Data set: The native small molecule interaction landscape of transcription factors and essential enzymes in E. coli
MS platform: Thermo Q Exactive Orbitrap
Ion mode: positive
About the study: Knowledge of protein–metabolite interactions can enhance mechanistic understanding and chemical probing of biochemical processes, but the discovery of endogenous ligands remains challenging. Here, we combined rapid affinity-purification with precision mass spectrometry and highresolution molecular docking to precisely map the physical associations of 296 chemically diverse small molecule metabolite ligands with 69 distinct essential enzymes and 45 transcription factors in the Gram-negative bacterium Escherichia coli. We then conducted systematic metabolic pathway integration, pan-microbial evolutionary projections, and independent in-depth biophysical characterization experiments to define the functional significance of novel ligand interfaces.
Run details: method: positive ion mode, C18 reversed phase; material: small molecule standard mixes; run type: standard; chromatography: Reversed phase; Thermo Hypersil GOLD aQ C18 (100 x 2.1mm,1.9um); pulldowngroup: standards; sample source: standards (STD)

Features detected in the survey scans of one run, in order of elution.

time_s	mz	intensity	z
411	413.344	2.3e5	-
411	329.343	6.9e4	-
411	411.308	4.0e4	-
411	391.341	3.3e4	-
412	425.410	5.4e4	-
412	309.240	3.9e4	-
413	455.355	6.6e4	-
413	567.230	6.4e4	-
413	435.345	4.6e4	-
413	425.323	3.8e4	-
413	341.267	3.6e4	-
415	432.332	2.6e5	1
415	437.288	1.9e5	1
416	595.585	2.6e5	1
416	329.243	2.1e5	-
416	623.470	1.6e5	-
416	407.185	1.0e5	-
416	417.211	9.2e4	-
416	444.254	8.2e4	-
416	337.203	8.1e4	-
416	489.428	8.1e4	-
416	402.243	8.0e4	-
416	366.222	7.8e4	-
416	341.237	7.6e4	-
416	403.251	7.6e4	-
416	355.213	7.5e4	-
416	337.183	6.2e4	-
416	658.292	6.2e4	-
416	375.220	5.3e4	-
416	516.320	5.0e4	-
416	410.314	4.9e4	-
416	346.321	3.4e4	-
417	353.285	1.0e5	-
417	519.439	8.5e4	-
417	243.232	7.4e4	-
417	335.219	4.3e4	-
417	351.325	4.0e4	-
417	782.939	3.8e4	-
417	225.111	3.3e4	-
418	353.323	2.1e5	-
419	437.435	1.8e5	1
419	494.350	9.6e4	-
419	716.230	6.1e4	-
419	355.272	3.9e4	-
421	806.508	1.7e5	1
421	321.315	1.5e5	-
421	397.311	1.4e5	-
421	623.386	1.1e5	-
421	383.294	9.7e4	-
421	499.306	7.4e4	-
421	269.284	5.5e4	-
421	306.277	4.0e4	-
421	571.461	3.9e4	-
421	185.154	3.9e4	-
422	626.215	1.6e5	1
422	507.478	6.2e4	-
422	284.331	6.2e4	-
422	467.373	5.4e4	-
422	354.327	5.0e4	-
422	325.163	3.8e4	-
423	369.336	1.8e5	-
423	497.149	1.1e5	-
423	387.347	8.0e4	-
424	553.531	6.5e4	-
424	365.340	4.1e4	-
425	433.352	7.3e4	-
425	341.158	4.2e4	-
426	555.307	2.4e5	-
426	508.335	2.4e5	1
426	345.319	2.0e5	-
426	309.105	1.6e5	-
426	550.381	1.2e5	-
426	577.217	1.2e5	-
426	787.598	1.2e5	1
426	535.346	9.7e4	-
426	304.300	9.7e4	-
426	657.603	8.6e4	1
426	671.618	7.3e4	-
426	513.233	4.7e4	-
426	169.122	4.3e4	-
426	330.336	4.1e4	-
426	295.263	3.9e4	-
427	327.337	9.4e4	-
427	395.334	6.5e4	-
427	443.298	6.2e4	-
427	420.340	4.2e4	-
428	647.422	2.3e5	1
428	427.360	1.3e5	1
429	581.569	2.7e5	-
429	293.245	1.3e5	-
429	573.497	6.3e4	-
429	357.355	4.5e4	-
429	287.276	4.3e4	-
429	655.624	4.2e4	-
429	223.133	4.0e4	-
429	163.148	3.8e4	-
429	177.127	3.6e4	-
430	551.516	2.1e5	1
430	366.373	1.1e5	-
430	360.336	7.1e4	-
430	442.407	4.8e4	-
431	680.513	1.8e5	1
431	647.459	1.8e5	1
431	367.338	6.6e4	-
431	241.252	4.4e4	-
431	318.241	3.8e4	-
431	457.313	3.7e4	-
432	419.337	1.9e5	-
432	695.443	1.1e5	-
432	642.630	1.1e5	-
432	401.327	5.1e4	-
433	351.305	1.8e5	-
433	475.425	5.0e4	-
434	546.488	1.2e5	-
434	191.107	5.1e4	-
434	265.105	4.4e4	-
434	251.164	4.3e4	-
434	379.356	3.4e4	-
435	609.292	1.3e5	1
435	233.153	4.9e4	-
435	389.268	4.5e4	-
435	632.367	4.3e4	-
435	903.000	3.6e4	-
436	405.304	8.2e4	-
436	429.373	6.5e4	-
436	427.285	6.4e4	-
436	183.138	4.0e4	-
437	651.651	2.2e5	1
437	413.363	1.2e5	-
437	666.687	9.8e4	1
437	309.326	9.4e4	-
437	310.300	9.3e4	-
437	624.643	6.8e4	-
437	693.523	6.5e4	-
437	660.533	6.2e4	-
437	255.159	5.4e4	-
437	547.491	4.9e4	-
437	321.278	4.3e4	-
437	235.205	4.2e4	-
437	433.331	3.8e4	-
438	647.423	1.5e5	1
438	627.286	9.5e4	-
438	700.233	8.7e4	-
438	561.486	7.7e4	-
438	903.903	6.5e4	-
438	439.380	5.1e4	-
438	406.328	4.2e4	-
438	253.180	3.9e4	-
438	335.183	3.9e4	-
438	197.118	3.8e4	-
438	309.241	3.7e4	-
438	221.117	3.6e4	-
438	644.494	3.6e4	-
438	337.272	3.4e4	-
439	430.914	1.5e5	-
439	362.926	1.3e5	-
439	653.547	6.5e4	-
439	498.901	5.6e4	-
439	163.075	5.0e4	-
439	275.164	4.9e4	-
440	670.467	7.5e4	-
440	163.148	3.3e4	-
440	211.206	3.2e4	-
441	531.475	6.1e4	-
441	316.312	5.2e4	-
442	605.300	1.3e5	1
442	379.282	5.6e4	-
442	571.168	5.0e4	-
443	340.357	2.4e5	1
443	649.402	1.2e5	1
443	269.284	4.9e4	-
443	211.094	4.0e4	-
444	221.084	2.0e5	-
444	239.095	1.8e5	-
444	295.103	1.7e5	-
444	225.043	9.2e4	-
444	349.182	4.9e4	-
444	241.038	4.8e4	-
445	479.482	1.6e5	-
445	281.051	5.9e4	-
445	209.078	5.5e4	-
445	439.340	5.3e4	-
445	501.464	4.6e4	-
445	281.266	4.2e4	-
445	367.357	3.4e4	-
446	942.582	1.1e5	1
446	753.428	7.3e4	-
446	519.139	6.7e4	-
446	499.827	6.4e4	-
446	549.523	6.0e4	-
446	575.501	4.8e4	-
447	447.346	2.3e5	1
447	581.525	2.3e5	1
447	579.547	1.8e5	1
447	469.330	1.1e5	-
447	603.507	7.7e4	-
447	397.367	4.3e4	-
447	280.162	4.2e4	-
447	225.110	3.7e4	-
447	179.143	3.6e4	-
448	235.133	4.3e4	-
450	366.324	8.4e4	-
450	425.363	6.5e4	-
450	287.277	5.6e4	-
450	257.247	4.0e4	-
451	397.350	2.2e5	-
451	696.270	9.3e4	-
451	675.292	4.9e4	-
451	281.211	4.0e4	-
451	192.972	3.6e4	-
452	424.379	7.5e4	-
452	341.323	4.5e4	-
452	219.138	3.6e4	-
452	161.096	3.6e4	-
453	400.350	1.9e5	-
453	484.472	1.2e5	1
453	601.528	8.3e4	-
453	368.388	6.8e4	-
453	399.199	4.1e4	-
453	406.329	3.8e4	-
453	355.173	3.6e4	-
454	398.353	5.9e4	-
456	431.373	6.6e4	-
456	453.356	4.6e4	-
456	257.151	3.4e4	-
457	191.107	4.1e4	-
457	223.094	3.8e4	-
457	557.209	3.7e4	-
458	503.456	1.6e5	1
458	531.408	1.0e5	-
458	553.390	5.9e4	-
458	355.272	4.1e4	-
458	269.174	3.2e4	-
459	609.601	1.5e5	1
459	321.277	1.1e5	-
459	193.131	6.7e4	-
459	644.494	4.4e4	-
459	498.902	4.1e4	-
460	586.437	1.3e5	-
461	579.534	2.6e5	1
461	603.532	7.7e4	-
461	614.572	6.7e4	-
461	642.233	5.8e4	-
461	330.336	5.3e4	-
461	318.241	4.7e4	-
461	323.220	4.3e4	-
461	247.169	4.1e4	-
461	245.078	3.9e4	-
462	655.317	1.5e5	-
462	640.231	1.4e5	-
462	347.183	4.9e4	-
462	279.120	3.8e4	-
463	299.294	2.3e5	-
463	670.439	1.3e5	-
464	295.103	1.4e5	-
464	712.486	9.8e4	-
464	301.292	9.5e4	-
464	517.159	8.0e4	-
464	327.308	7.6e4	-
464	383.370	7.5e4	-
464	449.361	7.1e4	-
464	259.245	6.5e4	-
464	642.408	5.5e4	-
464	281.050	5.0e4	-
464	698.471	4.9e4	-
464	297.131	4.8e4	-
464	612.592	4.5e4	-
464	175.026	3.9e4	-
464	339.178	3.7e4	-
465	221.084	2.2e5	-
465	239.095	2.1e5	-
465	369.122	2.0e5	-
465	443.140	9.8e4	-
465	698.499	8.0e4	-
465	225.043	6.1e4	-
465	683.435	5.3e4	-
465	269.284	4.4e4	-
465	191.179	4.2e4	-
465	180.102	4.1e4	-
465	265.142	3.8e4	-
465	353.157	3.7e4	-
466	573.520	6.1e4	-
466	316.312	5.6e4	-
466	327.178	4.1e4	-
466	335.219	4.0e4	-
466	219.016	3.7e4	-
466	416.214	3.5e4	-
467	607.391	1.5e5	1
467	781.942	4.1e4	-
467	624.236	3.5e4	-
468	658.292	9.3e4	-
469	495.489	5.1e4	-
469	223.133	4.1e4	-
469	335.125	3.4e4	-
470	677.334	2.0e5	-
470	760.233	1.5e5	-
470	368.388	6.1e4	-
470	323.183	4.9e4	-
470	931.032	4.8e4	-
471	567.213	4.3e4	-
471	601.528	4.2e4	-
472	579.546	8.6e4	-
473	609.557	1.8e5	1
473	521.529	1.3e5	1
473	607.579	1.0e5	-
473	623.387	9.6e4	-
473	631.538	7.9e4	-
473	644.376	7.1e4	-
473	555.526	3.7e4	-
473	225.221	3.6e4	-
474	427.378	2.5e5	-
474	258.279	3.9e4	-
474	194.118	3.6e4	-
475	655.317	5.3e4	3
475	465.392	3.6e4	-
475	171.062	3.2e4	-
476	643.372	1.5e5	-
476	251.237	3.6e4	-
477	596.594	6.4e4	-
477	257.151	4.1e4	-
478	201.073	4.8e4	-
478	628.499	3.1e4	-
479	768.924	3.3e4	-
479	335.125	3.2e4	-
481	714.250	5.2e4	-
481	337.272	3.7e4	-
483	350.946	4.9e4	-
483	221.154	4.6e4	-
483	163.075	4.5e4	-
483	288.253	4.2e4	-
483	191.179	4.1e4	-
483	192.972	4.1e4	-
483	783.938	3.9e4	-
483	312.326	3.8e4	-
483	273.110	3.8e4	-
483	249.258	3.6e4	-
483	283.189	3.4e4	-
484	325.272	4.1e4	-
485	254.247	1.1e5	-
485	567.555	7.0e4	-
485	396.420	5.1e4	-
485	299.147	3.9e4	-
485	329.158	3.3e4	-
485	522.350	3.2e4	-
486	629.192	1.2e5	1
486	239.095	5.3e4	-
486	293.136	4.8e4	-
486	221.085	4.8e4	-
486	445.120	4.7e4	-
486	501.376	4.5e4	-
486	367.283	3.8e4	-
486	155.107	3.8e4	-
486	221.117	3.6e4	-
486	397.183	3.6e4	-
487	428.381	8.1e4	-
487	732.617	4.8e4	-
487	860.952	4.5e4	-
487	279.120	4.5e4	-
487	207.174	4.1e4	-
487	225.043	3.9e4	-
487	353.157	3.8e4	-
487	436.342	3.7e4	-
487	287.222	3.3e4	-
488	645.579	4.2e4	-
488	737.575	4.1e4	-
489	265.216	5.0e4	-
489	279.194	4.6e4	-
489	215.089	4.6e4	-
490	683.349	1.6e5	-
490	528.498	1.4e5	1
490	327.326	7.8e4	-
490	355.272	5.0e4	-
490	768.922	3.9e4	-
490	758.448	3.2e4	-
491	607.614	6.3e4	-
491	335.125	3.8e4	-
492	468.477	5.2e4	-
492	161.096	3.7e4	-
493	218.868	4.5e4	-
493	417.346	3.7e4	-
494	710.285	1.9e5	-
494	335.255	4.6e4	-
494	219.016	4.2e4	-
494	235.206	3.8e4	-
494	269.174	3.7e4	-
495	275.164	4.5e4	-
495	265.142	4.3e4	-
495	197.078	4.1e4	-
496	441.267	1.1e5	-
496	535.520	7.4e4	-
496	309.131	6.6e4	-
496	369.188	5.7e4	-
496	399.199	4.5e4	-
496	335.219	4.0e4	-
496	377.326	3.5e4	-
497	383.140	2.7e5	-
497	439.203	2.6e5	-
497	495.266	2.1e5	-
497	748.539	1.9e5	-
497	749.547	1.6e5	-
